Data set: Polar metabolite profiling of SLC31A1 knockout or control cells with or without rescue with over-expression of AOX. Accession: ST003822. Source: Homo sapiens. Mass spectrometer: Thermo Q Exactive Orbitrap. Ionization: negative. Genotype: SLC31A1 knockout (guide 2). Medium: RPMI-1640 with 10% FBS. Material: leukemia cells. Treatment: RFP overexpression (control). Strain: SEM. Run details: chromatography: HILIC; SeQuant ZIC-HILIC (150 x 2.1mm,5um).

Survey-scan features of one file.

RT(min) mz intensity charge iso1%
0.43 129.020 4.2e5 - -
0.53 128.035 4.9e5 - -
0.53 145.014 3.5e5 - -
0.65 145.014 3.1e5 - -
0.70 128.035 4.1e5 - -
0.79 138.020 5.2e5 - -
0.91 129.020 4.0e5 - -
1.01 129.020 4.0e5 - -
1.21 80.965 4.7e5 - -
1.45 819.524 1.3e5 1 42
1.48 747.522 3.1e5 - -
1.48 775.556 1.2e5 - -
1.48 773.540 8.6e4 - -
1.48 909.557 8.0e4 - -
1.50 484.306 2.4e5 1 28
1.50 789.555 7.1e5 - -
1.50 883.541 6.2e5 1 55
1.50 834.534 4.0e5 1 68
1.50 836.552 3.5e5 1 47
1.50 786.535 3.5e5 1 45
1.50 760.520 3.0e5 - -
1.50 838.568 2.4e5 1 51
1.50 810.535 2.3e5 - -
1.50 339.201 2.2e5 - -
1.50 812.550 1.9e5 - -
1.50 393.770 1.5e5 2 62
1.50 862.561 1.3e5 - -
1.50 98.398 1.2e5 - -
1.50 911.571 1.1e5 - -
1.50 434.310 1.1e5 - -
1.50 913.586 1.0e5 - -
1.50 534.302 9.5e4 - -
1.50 463.265 9.0e4 - -
1.50 859.539 8.1e4 - -
1.52 654.305 9.3e5 1 32
1.52 311.169 8.7e5 - -
1.52 325.185 8.0e5 1 20
1.52 626.275 1.4e5 - -
1.52 373.203 1.1e5 1 25
1.53 788.552 1.5e6 - -
1.53 284.268 7.0e5 1 14
1.53 790.554 2.6e5 1 37
1.53 861.558 2.5e5 - -
1.53 863.572 2.4e5 - -
1.53 389.198 1.8e5 - -
1.53 857.526 1.8e5 - -
1.53 761.523 1.7e5 - -
1.53 746.516 1.3e5 - -
1.53 774.547 1.3e5 - -
1.53 811.539 1.3e5 - -
1.53 298.943 1.3e5 - -
1.53 813.554 1.1e5 - -
1.54 312.172 1.6e5 - -
1.55 722.517 5.6e5 - -
1.55 297.154 4.7e5 - -
1.55 284.260 3.8e5 - -
1.55 748.534 3.7e5 - -
1.55 312.291 3.2e5 - -
1.55 122.991 1.5e5 - -
1.55 135.986 1.3e5 - -
1.55 328.287 1.2e5 - -
1.55 776.560 1.2e5 - -
1.55 714.512 8.8e4 - -
1.55 225.010 8.3e4 - -
1.57 241.218 1.2e5 - -
1.57 454.969 1.5e6 1 16
1.57 364.988 1.4e6 - -
1.57 347.035 1.4e6 1 18
1.57 265.029 1.1e6 1 11
1.57 766.547 9.1e5 1 42
1.57 276.988 7.4e5 1 14
1.57 180.013 6.9e5 - -
1.57 275.980 6.9e5 - -
1.57 260.993 5.4e5 - -
1.57 764.530 4.3e5 1 66
1.57 750.551 4.3e5 - -
1.57 259.984 4.2e5 - -
1.57 224.003 3.9e5 - -
1.57 391.025 3.4e5 1 38
1.57 447.136 3.4e5 - -
1.57 742.543 3.1e5 1 63
1.57 168.966 2.9e5 - -
1.57 151.981 2.6e5 - -
1.57 305.019 2.5e5 - -
1.57 723.521 2.5e5 - -
1.57 485.992 2.3e5 - -
1.57 94.114 2.1e5 - -
1.57 105.751 2.1e5 - -
1.57 426.989 2.0e5 - -
1.57 154.997 2.0e5 - -
1.57 383.000 2.0e5 - -
1.57 337.013 1.9e5 - -
1.57 269.249 1.9e5 - -
1.57 94.753 1.9e5 - -
1.57 108.004 1.9e5 - -
1.57 506.980 1.7e5 - -
1.57 738.512 1.6e5 - -
1.57 366.983 1.5e5 - -
1.57 378.806 1.5e5 - -
1.57 799.257 1.4e5 - -
